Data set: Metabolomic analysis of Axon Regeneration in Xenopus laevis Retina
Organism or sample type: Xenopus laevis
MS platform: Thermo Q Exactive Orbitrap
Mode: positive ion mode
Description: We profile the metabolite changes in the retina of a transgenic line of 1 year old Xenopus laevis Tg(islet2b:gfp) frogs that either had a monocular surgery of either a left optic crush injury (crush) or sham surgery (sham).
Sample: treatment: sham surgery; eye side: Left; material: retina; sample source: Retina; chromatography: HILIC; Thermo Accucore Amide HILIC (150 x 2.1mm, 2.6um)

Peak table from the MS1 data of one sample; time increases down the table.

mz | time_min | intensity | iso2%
302.2833 | 1.21 | 3.2e5 | -
366.2910 | 1.21 | 3.2e5 | -
231.1266 | 1.21 | 3.2e5 | -
489.3172 | 1.21 | 3.1e5 | -
394.3515 | 1.21 | 3.1e5 | -
459.3066 | 1.21 | 3.1e5 | -
489.3384 | 1.21 | 3.1e5 | -
101.1075 | 1.21 | 3.1e5 | -
160.1328 | 1.21 | 3.0e5 | -
577.3695 | 1.21 | 3.0e5 | -
254.2835 | 1.21 | 3.0e5 | -
272.2939 | 1.21 | 3.0e5 | -
698.5329 | 1.21 | 3.0e5 | -
280.2991 | 1.21 | 3.0e5 | -
484.1672 | 1.21 | 3.0e5 | -
454.3724 | 1.21 | 3.0e5 | -
424.3618 | 1.21 | 2.9e5 | -
389.2495 | 1.21 | 2.9e5 | -
614.4816 | 1.21 | 2.9e5 | -
371.2756 | 1.21 | 2.9e5 | -
431.2756 | 1.21 | 2.8e5 | -
405.0519 | 1.21 | 2.8e5 | -
172.1691 | 1.21 | 2.8e5 | -
71.0820 | 1.21 | 2.8e5 | -
564.3570 | 1.21 | 2.8e5 | -
342.3356 | 1.21 | 2.8e5 | -
517.3695 | 1.21 | 2.7e5 | -
440.3566 | 1.21 | 2.7e5 | -
542.4243 | 1.21 | 2.7e5 | -
425.2859 | 1.21 | 2.7e5 | -
331.2080 | 1.21 | 2.6e5 | -
240.9664 | 1.21 | 2.6e5 | -
449.3471 | 1.21 | 2.6e5 | -
140.0679 | 1.21 | 2.6e5 | -
600.4661 | 1.21 | 2.6e5 | -
127.1228 | 1.21 | 2.6e5 | -
410.3464 | 1.21 | 2.6e5 | -
669.4159 | 1.21 | 2.5e5 | -
91.0544 | 1.21 | 2.5e5 | -
703.3771 | 1.21 | 2.5e5 | -
742.4476 | 1.21 | 2.5e5 | -
505.3120 | 1.21 | 2.5e5 | -
228.2316 | 1.21 | 2.4e5 | -
214.2159 | 1.21 | 2.4e5 | -
484.3827 | 1.21 | 2.4e5 | -
527.3098 | 1.21 | 2.4e5 | -
195.1487 | 1.21 | 2.4e5 | -
561.3954 | 1.21 | 2.3e5 | -
196.2055 | 1.21 | 2.3e5 | -
258.2783 | 1.21 | 2.3e5 | -
242.1168 | 1.21 | 2.2e5 | -
415.2805 | 1.21 | 2.2e5 | -
200.2003 | 1.21 | 2.2e5 | -
644.4921 | 1.21 | 2.2e5 | -
621.3955 | 1.21 | 2.2e5 | -
141.1018 | 1.21 | 2.2e5 | -
221.0737 | 1.21 | 2.2e5 | -
380.3357 | 1.21 | 2.1e5 | -
807.4026 | 1.21 | 2.1e5 | -
186.1848 | 1.21 | 2.1e5 | -
166.0859 | 1.21 | 2.0e5 | -
220.0960 | 1.21 | 2.0e5 | -
540.3725 | 1.21 | 2.0e5 | -
396.3308 | 1.21 | 2.0e5 | -
239.1235 | 1.21 | 2.0e5 | -
658.5079 | 1.21 | 2.0e5 | -
242.2470 | 1.21 | 2.0e5 | -
458.1434 | 1.21 | 1.9e5 | -
572.4349 | 1.21 | 1.9e5 | -
165.1382 | 1.21 | 1.9e5 | -
752.5129 | 1.21 | 1.8e5 | -
561.3015 | 1.21 | 1.7e5 | -
586.4503 | 1.21 | 1.7e5 | -
401.2210 | 1.21 | 1.7e5 | -
651.4056 | 1.21 | 1.7e5 | -
533.3642 | 1.21 | 1.7e5 | -
455.1639 | 1.21 | 1.6e5 | -
619.4368 | 1.21 | 1.6e5 | -
568.4550 | 1.21 | 1.6e5 | -
501.2178 | 1.21 | 1.6e5 | -
376.2578 | 1.21 | 1.6e5 | -
616.4606 | 1.21 | 1.6e5 | -
316.3200 | 1.21 | 1.6e5 | -
479.0940 | 1.21 | 1.6e5 | -
547.2777 | 1.21 | 1.6e5 | -
134.0961 | 1.21 | 1.5e5 | -
252.1433 | 1.21 | 1.5e5 | -
150.1274 | 1.21 | 1.4e5 | -
122.0963 | 1.21 | 1.4e5 | -
496.3402 | 1.21 | 1.4e5 | -
708.5094 | 1.21 | 1.4e5 | -
130.1587 | 1.21 | 1.4e5 | -
210.1329 | 1.21 | 1.3e5 | -
455.1945 | 1.21 | 1.3e5 | -
447.3566 | 1.21 | 1.2e5 | -
420.3302 | 1.21 | 1.2e5 | -
702.5337 | 1.21 | 1.2e5 | -
326.2526 | 1.21 | 1.2e5 | -
362.3038 | 1.21 | 1.2e5 | -
207.1123 | 1.21 | 1.2e5 | -
